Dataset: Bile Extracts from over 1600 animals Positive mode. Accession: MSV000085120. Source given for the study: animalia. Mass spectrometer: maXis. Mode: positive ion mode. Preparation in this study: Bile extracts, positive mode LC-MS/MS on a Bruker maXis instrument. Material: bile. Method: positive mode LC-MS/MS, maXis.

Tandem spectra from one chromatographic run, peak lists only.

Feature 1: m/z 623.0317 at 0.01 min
# m/z|intensidade
289.9436|7
331.9536|14
351.9625|11
393.9689|26
413.9768|20
415.9722|17
455.9873|23
457.9878|6
475.9934|28
477.9890|48
540.0063|100
541.0087|16
558.0197|38
623.0328|98

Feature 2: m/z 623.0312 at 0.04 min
# m/z|intensidade
289.9423|8
331.9535|13
351.9594|9
393.9706|22
413.9761|14
415.9691|15
455.9861|19
457.9869|7
475.9926|22
477.9893|41
540.0062|100
541.0077|11
558.0167|32
623.0322|92

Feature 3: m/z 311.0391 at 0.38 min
# m/z|intensidade
114.0657|8
119.0478|30
123.0424|39
132.0967|6
136.0748|100
137.0774|7
147.0423|19
153.0378|7
165.0547|69
179.0770|9
180.0817|13
182.0463|7
182.0811|43
198.0867|8

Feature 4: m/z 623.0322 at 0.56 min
# m/z|intensidade
289.9385|12
331.9496|16
351.9586|11
353.9562|9
393.9707|24
413.9766|11
415.9716|13
455.9884|18
475.9944|28
477.9906|51
540.0057|96
541.0061|12
558.0178|37
623.0345|100

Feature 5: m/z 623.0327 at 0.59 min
# m/z|intensidade
331.9542|9
351.9612|9
353.9528|9
393.9670|21
413.9716|14
415.9709|18
455.9885|24
457.9769|8
475.9914|20
477.9908|34
540.0054|100
541.0074|14
558.0171|34
623.0323|94

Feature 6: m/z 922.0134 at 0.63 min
# m/z|intensidade
104.1084|3
133.0938|5
147.1040|3
155.0564|3
175.1151|3
212.9893|3
242.0974|4
258.0649|3
258.1080|4
280.0929|8
296.0465|5
298.1489|4
425.1917|3
922.0118|100

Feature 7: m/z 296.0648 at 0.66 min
# m/z|intensidade
114.0471|11
120.0790|100
121.0774|11
136.0676|7
137.0453|15
138.0556|6
140.0529|6
152.0659|8
166.0824|32
167.0810|7
177.0159|7
190.0678|7
253.1757|6
294.1104|6

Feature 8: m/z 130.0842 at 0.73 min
# m/z|intensidade
103.0537|100
104.0366|20
128.0527|25

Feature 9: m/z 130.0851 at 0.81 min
# m/z|intensidade
102.0379|14
103.0506|100

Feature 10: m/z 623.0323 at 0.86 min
# m/z|intensidade
269.9364|7
289.9412|7
331.9526|13
351.9557|8
393.9708|23
413.9749|16
415.9727|20
455.9872|22
475.9925|23
477.9890|41
540.0081|100
541.0112|15
558.0154|33
623.0303|89

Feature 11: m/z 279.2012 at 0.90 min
# m/z|intensidade
105.0681|10
116.0653|9
117.0698|6
120.0704|7
121.0325|6
136.0717|14
137.0485|8
149.0238|100
150.0263|14
162.0413|7
180.0479|6
204.0756|7
248.1003|10
277.1269|7

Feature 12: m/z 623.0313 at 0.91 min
# m/z|intensidade
289.9406|9
291.9414|7
331.9533|15
351.9594|9
393.9692|25
413.9765|16
415.9721|15
455.9867|23
475.9924|20
477.9904|45
540.0065|100
541.0069|12
558.0172|30
623.0338|86

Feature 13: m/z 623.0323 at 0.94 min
# m/z|intensidade
289.9420|10
331.9513|12
351.9584|9
393.9691|24
413.9752|17
415.9748|15
455.9869|22
457.9795|6
475.9922|27
477.9928|37
540.0056|100
541.0110|13
558.0187|30
623.0309|90

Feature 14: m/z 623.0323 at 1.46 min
# m/z|intensidade
289.9422|8
331.9559|13
351.9602|8
393.9706|23
413.9781|15
415.9712|14
455.9863|19
457.9834|9
475.9923|22
477.9899|42
540.0066|100
541.0081|12
558.0175|32
623.0319|92

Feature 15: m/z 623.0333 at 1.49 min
# m/z|intensidade
289.9442|9
331.9548|13
351.9591|11
393.9703|26
413.9736|15
415.9711|13
455.9870|19
457.9819|7
475.9955|23
477.9885|41
540.0057|100
541.0094|12
558.0174|36
623.0323|90

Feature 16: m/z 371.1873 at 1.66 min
# m/z|intensidade
114.0707|5
121.0694|5
132.0820|7
146.0144|5
154.0833|56
164.9810|6
193.0963|6
194.0744|6
197.0871|100
197.1309|13
198.0895|9
222.0728|5
257.1018|5
292.9512|5

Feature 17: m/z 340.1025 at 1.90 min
# m/z|intensidade
103.0509|6
128.0458|10
129.0575|8
146.0591|100
147.0608|6
161.1190|6
164.0621|5
165.1349|5
168.1109|5
178.0733|5
200.1088|5
250.9524|5
269.1808|5
278.1142|5

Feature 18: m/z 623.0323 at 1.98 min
# m/z|intensidade
289.9421|8
331.9524|13
351.9585|10
353.9550|6
393.9696|27
413.9748|16
415.9722|14
455.9843|22
475.9944|22
477.9892|39
540.0063|100
541.0104|12
558.0166|38
623.0323|96

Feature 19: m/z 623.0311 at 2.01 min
# m/z|intensidade
289.9422|9
331.9535|13
351.9584|9
393.9707|21
413.9770|12
415.9733|16
455.9874|20
457.9822|6
475.9918|23
477.9904|40
540.0084|100
541.0072|11
558.0166|38
623.0308|88

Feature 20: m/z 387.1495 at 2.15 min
# m/z|intensidade
116.0612|7
140.0681|13
152.0358|7
153.0710|10
155.0690|7
175.0831|11
193.0963|28
194.0429|7
194.0802|100
195.0803|25
196.0886|8
246.1290|7
327.0771|27
328.0836|9

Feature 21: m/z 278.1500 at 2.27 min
# m/z|intensidade
140.0908|9
144.0738|9
146.0535|7
148.9693|7
149.0237|100
150.0190|9
158.0490|6
187.0830|23
200.1187|20
201.0961|7
217.0944|34
218.0916|12
219.0599|14
246.1196|37

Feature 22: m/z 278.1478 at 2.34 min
# m/z|intensidade
121.0262|9
149.0229|100
150.0318|6
158.0589|16
187.0850|15
188.0866|7
189.0923|7
201.0485|6
217.0596|9
217.0934|24
246.0652|6
246.1247|25
247.1226|8
276.1472|7

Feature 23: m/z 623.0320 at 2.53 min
# m/z|intensidade
289.9416|7
331.9536|14
351.9575|8
393.9703|24
413.9752|16
415.9760|15
455.9886|18
457.9806|5
475.9966|21
477.9892|41
540.0059|100
541.0116|12
558.0179|31
623.0331|88

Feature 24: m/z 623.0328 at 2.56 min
# m/z|intensidade
331.9530|12
351.9615|9
353.9564|9
393.9695|24
413.9778|15
415.9709|12
455.9853|19
457.9830|9
475.9919|21
477.9887|37
540.0062|100
541.0042|13
558.0168|37
623.0320|98

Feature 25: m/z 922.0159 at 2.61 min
# m/z|intensidade
114.0638|1
175.0987|1
254.0815|3
301.0723|6
303.1187|1
314.1220|2
325.0787|2
501.1029|1
677.9819|4
689.2849|1
789.9191|1
789.9590|2
790.0115|2
922.0110|100

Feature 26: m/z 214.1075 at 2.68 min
# m/z|intensidade
105.0318|7
130.0635|8
140.0508|11
143.0740|7
144.0785|100
153.0604|6
154.0708|7
167.0577|36
169.0842|15
185.0700|92
186.0715|17
198.0871|9
200.9446|6
214.1111|11

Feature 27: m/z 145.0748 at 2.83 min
# m/z|intensidade
99.0422|5
101.0231|5
104.0442|9
128.0471|58
129.0505|8
143.0662|6
145.0743|100

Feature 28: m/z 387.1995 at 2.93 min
# m/z|intensidade
95.0839|9
105.0674|6
107.0842|11
119.0836|37
121.0976|7
123.1179|7
133.0988|100
134.1035|11
135.1148|38
147.1140|9
175.1472|95
176.1499|18
177.1602|11
327.0776|8

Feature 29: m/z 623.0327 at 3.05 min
# m/z|intensidade
289.9442|8
331.9533|15
351.9610|9
373.9623|7
393.9670|18
413.9777|17
415.9735|15
455.9893|19
475.9926|20
477.9879|32
540.0054|100
541.0132|11
558.0172|32
623.0328|91

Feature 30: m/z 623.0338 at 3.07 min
# m/z|intensidade
289.9415|8
331.9520|14
351.9604|10
393.9695|27
413.9764|14
415.9710|15
455.9854|25
457.9824|7
475.9947|26
477.9904|40
540.0057|100
541.0070|12
558.0191|37
623.0347|95
